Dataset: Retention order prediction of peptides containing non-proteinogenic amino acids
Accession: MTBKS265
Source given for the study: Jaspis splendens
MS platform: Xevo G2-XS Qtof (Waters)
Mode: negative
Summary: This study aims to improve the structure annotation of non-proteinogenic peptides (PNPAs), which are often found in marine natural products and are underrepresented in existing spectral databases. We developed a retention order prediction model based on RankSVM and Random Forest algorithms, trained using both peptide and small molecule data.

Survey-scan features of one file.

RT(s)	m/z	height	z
165	716.020	4.7e2	-
165	217.070	6.8e2	-
165	701.041	2.4e2	-
165	602.112	4.6e2	-
165	954.075	3.2e2	-
165	239.997	2.4e2	-
165	1253.120	4.2e2	-
165	900.147	3.4e2	-
165	131.037	2.8e2	-
166	653.013	3.7e2	1
166	698.012	2.5e2	-
166	953.078	5.2e2	-
166	284.014	2.9e2	-
166	699.012	3.4e2	1
166	424.036	3.5e2	-
166	698.017	2.6e2	-
167	354.959	3.3e2	-
167	174.063	5.0e2	-
167	744.015	2.6e2	-
167	444.978	2.3e2	-
167	240.000	2.7e2	-
167	700.029	2.7e2	-
167	443.973	3.2e2	-
167	80.968	2.8e2	-
167	239.996	3.7e2	-
168	424.033	3.3e2	-
168	145.931	2.5e2	-
169	282.033	3.2e2	-
170	101.941	3.0e2	-
170	145.929	3.5e2	-
170	240.003	2.7e2	-
170	424.046	2.7e2	-
170	301.048	6.4e2	-
170	116.928	2.7e2	-
170	398.965	3.0e2	-
171	96.963	2.9e2	-
171	239.994	2.7e2	-
171	424.037	3.4e2	-
171	146.061	3.0e2	-
171	239.997	2.4e2	-
171	235.927	2.4e2	-
172	519.071	3.2e2	-
172	102.948	2.8e2	-
173	239.991	2.4e2	1
173	145.935	2.5e2	-
174	282.014	2.5e2	-
174	240.000	3.1e2	-
174	301.043	4.7e2	-
175	145.929	3.0e2	-
175	282.017	3.3e2	-
175	519.067	3.1e2	-
175	211.999	2.9e2	-
176	301.040	4.2e2	-
176	358.029	2.6e2	-
176	145.930	3.7e2	-
177	301.044	2.5e2	-
178	519.073	3.9e2	-
179	424.034	2.8e2	-
179	282.021	2.6e2	-
179	300.058	3.3e2	-
179	145.925	2.6e2	-
179	495.115	2.8e2	-
179	300.050	6.2e2	-
179	256.046	2.7e2	-
180	495.111	3.9e2	-
180	145.932	3.6e2	-
180	297.030	3.3e2	-
180	256.035	3.3e2	-
180	146.939	3.0e2	-
180	256.042	4.0e2	-
181	146.936	2.6e2	-
181	235.082	5.7e2	-
181	254.027	3.9e2	-
181	299.074	2.5e2	-
181	164.084	2.7e2	-
181	300.045	4.3e2	-
181	247.069	2.4e2	-
182	192.079	2.7e2	-
182	300.058	3.0e2	-
182	145.929	3.4e2	-
182	235.085	6.5e2	-
182	358.030	2.3e2	-
183	301.037	2.7e2	-
183	256.047	3.1e2	-
183	102.948	2.6e2	-
184	300.050	4.3e2	-
184	146.937	3.7e2	-
185	301.039	3.0e2	-
185	235.927	3.0e2	-
186	300.045	4.9e2	-
186	279.097	2.5e2	-
186	424.031	2.5e2	-
186	279.090	2.9e2	-
187	235.925	2.3e2	-
188	333.010	4.4e2	-
189	145.928	4.3e2	-
190	519.069	2.4e2	-
190	145.937	3.1e2	-
190	116.929	3.3e2	-
190	503.089	5.5e2	-
